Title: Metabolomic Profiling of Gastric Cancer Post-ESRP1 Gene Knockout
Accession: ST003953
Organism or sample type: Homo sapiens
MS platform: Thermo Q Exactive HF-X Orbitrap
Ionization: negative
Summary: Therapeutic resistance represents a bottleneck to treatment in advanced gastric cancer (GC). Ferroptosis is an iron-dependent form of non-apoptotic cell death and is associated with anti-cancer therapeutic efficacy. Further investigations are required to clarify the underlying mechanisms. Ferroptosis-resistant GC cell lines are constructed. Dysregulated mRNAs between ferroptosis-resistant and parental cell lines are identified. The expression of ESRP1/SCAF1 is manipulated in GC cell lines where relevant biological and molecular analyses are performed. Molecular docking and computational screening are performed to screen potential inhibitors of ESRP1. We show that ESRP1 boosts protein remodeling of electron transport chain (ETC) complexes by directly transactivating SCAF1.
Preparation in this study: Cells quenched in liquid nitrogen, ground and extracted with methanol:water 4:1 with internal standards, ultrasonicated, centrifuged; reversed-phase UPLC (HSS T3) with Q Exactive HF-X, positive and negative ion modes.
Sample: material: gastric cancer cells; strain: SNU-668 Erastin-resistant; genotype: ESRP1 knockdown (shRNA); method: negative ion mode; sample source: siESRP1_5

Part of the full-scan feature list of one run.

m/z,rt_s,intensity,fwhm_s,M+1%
274.896,24,4.1e5,1,-
208.905,24,3.7e5,2,-
206.908,24,3.6e5,3,-
119.946,24,3.6e5,1,-
251.047,24,3.6e5,1,-
259.078,25,2.4e6,2,16
352.912,25,2.2e6,1,-
284.924,25,2.0e6,1,-
132.922,25,1.9e6,1,-
408.933,25,1.8e6,1,-
144.923,25,1.7e6,1,-
102.988,25,1.1e6,2,15
354.909,25,9.5e5,1,-
286.922,25,9.3e5,1,-
476.920,25,8.9e5,1,-
368.999,25,5.5e5,1,-
116.920,25,4.8e5,2,-
132.867,25,4.7e5,1,-
300.899,25,3.7e5,1,-
378.914,25,3.8e6,1,18
430.928,25,2.3e6,1,-
306.919,25,2.1e6,3,-
310.927,25,1.8e6,2,-
446.902,25,1.4e6,1,-
129.975,25,1.2e6,2,-
327.066,25,1.1e6,2,-
514.888,25,1.0e6,2,-
338.989,25,9.9e5,2,-
582.876,25,9.6e5,1,-
374.906,25,9.4e5,2,-
395.053,25,8.1e5,1,-
242.939,25,7.6e5,2,-
394.888,25,6.2e5,1,-
458.868,25,5.9e5,2,-
442.893,25,5.6e5,2,-
526.854,25,4.9e5,2,-
492.894,25,3.9e5,1,-
376.903,25,3.7e5,2,-
432.928,25,3.3e5,1,-
560.881,25,2.9e5,2,-
468.896,25,3.5e6,1,-
78.958,25,3.5e6,1,-
452.922,25,3.0e6,1,-
536.883,25,2.8e6,1,-
520.909,25,1.7e6,1,-
484.870,25,1.6e6,1,-
604.871,25,1.5e6,1,-
552.857,25,1.4e6,1,-
416.883,25,1.4e6,1,-
620.844,25,1.2e6,1,-
349.061,25,1.1e6,1,-
588.897,25,1.1e6,1,-
281.073,25,1.0e6,2,-
417.047,25,9.4e5,1,-
672.858,25,7.9e5,1,-
688.832,25,7.3e5,1,-
740.846,25,5.6e5,1,-
636.818,25,5.2e5,1,-
157.011,25,5.1e5,2,-
485.035,25,4.6e5,1,-
433.021,25,4.5e5,1,-
365.034,25,4.1e5,1,-
610.815,25,3.8e5,1,-
510.881,25,3.5e5,1,-
594.842,25,3.3e5,1,-
678.805,25,3.2e5,1,-
460.865,25,2.9e5,1,-
390.901,25,2.5e6,1,-
348.896,25,1.8e6,1,-
196.946,25,1.7e6,2,-
458.888,25,1.3e6,1,-
232.932,25,1.3e6,1,-
542.850,25,1.1e6,1,-
300.919,25,1.1e6,1,-
280.908,25,1.1e6,2,-
368.906,25,8.3e5,1,-
357.020,25,7.9e5,1,-
210.950,25,6.9e5,1,-
558.824,25,6.6e5,1,-
228.949,25,6.2e5,1,-
327.010,25,6.2e5,1,-
364.986,25,5.8e5,1,-
568.831,25,5.3e5,1,-
436.894,25,4.4e5,1,-
406.875,26,2.7e6,1,-
248.918,26,2.3e6,2,-
186.938,26,2.2e6,1,-
300.932,26,2.2e6,1,-
296.999,26,2.0e6,2,-
316.906,26,2.0e6,1,-
474.862,26,1.7e6,1,-
354.861,26,1.6e6,1,-
422.849,26,1.2e6,1,-
333.059,26,1.1e6,2,-
490.836,26,1.1e6,1,-
352.903,26,1.1e6,1,-
306.898,26,9.9e5,1,-
260.892,26,9.8e5,1,-
286.874,26,9.3e5,1,-
130.957,26,8.6e5,2,-
390.859,26,8.0e5,1,-
288.887,26,6.9e5,1,-
448.860,26,6.1e5,1,-
272.899,26,5.7e5,1,-
207.999,26,4.3e5,1,-
276.021,26,3.8e5,6,-
160.961,26,3.1e5,1,-
238.931,26,2.8e6,3,-
284.916,26,2.5e6,1,-
312.885,26,2.4e6,2,-
322.893,26,1.5e6,2,-
396.846,26,1.3e6,2,-
240.929,26,1.2e6,2,-
330.856,26,1.1e6,2,-
300.890,26,1.0e6,2,-
464.833,26,1.0e6,1,-
380.872,26,9.6e5,1,-
390.880,26,7.0e5,2,-
314.882,26,6.9e5,2,-
480.807,26,6.8e5,1,-
324.890,26,6.5e5,2,-
406.854,26,4.2e5,1,-
464.813,26,4.1e5,1,-
238.910,26,3.6e5,1,-
474.842,26,3.3e5,2,-
340.865,26,3.3e5,1,-
146.946,26,3.1e5,1,-
222.915,26,3.5e6,2,-
260.872,26,2.7e6,2,-
328.859,26,2.2e6,2,-
170.944,26,2.1e6,2,-
254.906,26,1.8e6,2,-
296.890,26,1.6e6,1,-
306.877,26,1.3e6,2,-
246.895,26,1.3e6,2,-
290.903,26,1.1e6,1,-
262.869,26,1.1e6,1,-
344.832,26,1.1e6,2,-
302.856,26,1.1e6,2,-
224.912,26,1.0e6,2,-
412.820,26,9.3e5,2,-
203.056,26,8.3e5,2,-
386.817,26,7.9e5,1,-
256.903,26,7.5e5,2,-
338.867,26,7.2e5,2,-
342.874,26,6.7e5,2,-
388.814,26,6.6e5,1,-
470.778,26,6.1e5,3,-
380.851,26,6.0e5,1,-
276.846,26,5.9e5,1,-
176.910,26,5.8e5,2,-
358.848,26,5.2e5,2,-
380.831,26,5.1e5,1,-
318.851,26,5.0e5,1,-
296.869,26,4.8e5,2,-
354.828,26,4.5e5,2,-
205.053,26,3.4e5,2,-
228.903,27,1.7e6,1,-
304.833,27,1.7e6,1,-
244.877,27,1.6e6,1,-
318.830,27,1.5e6,2,-
302.835,27,1.4e6,1,-
312.864,27,1.4e6,2,-
238.890,27,1.3e6,2,-
296.848,27,1.2e6,1,-
320.827,27,1.2e6,1,-
246.874,27,1.1e6,1,-
286.862,27,1.1e6,1,-
288.859,27,1.1e6,1,-
230.900,27,1.1e6,2,-
314.862,27,1.0e6,1,-
298.845,27,1.0e6,2,-
241.093,27,9.6e5,3,-
320.807,27,9.3e5,1,-
280.874,27,8.8e5,2,-
304.853,27,7.7e5,1,-
240.887,27,6.2e5,2,-
278.858,27,6.2e5,11,-
260.851,27,6.0e5,1,-
282.871,27,5.4e5,2,-
370.801,27,5.2e5,9,-
268.814,27,4.3e5,1,-
372.798,27,4.1e5,2,-
199.033,27,3.5e6,1,-
234.869,27,3.2e6,2,-
120.927,27,2.6e6,2,-
250.843,27,2.1e6,2,-
236.866,27,2.1e6,2,-
294.804,27,1.9e6,2,-
163.990,27,1.8e6,2,-
179.056,27,1.6e6,2,-
160.915,27,1.5e6,2,-
252.840,27,1.5e6,2,-
310.798,27,1.4e6,2,-
234.848,27,1.4e6,2,-
292.807,27,1.3e6,2,-
218.874,27,1.3e6,2,-
236.845,27,1.3e6,2,-
212.020,27,1.2e6,2,-
220.871,27,1.2e6,2,-
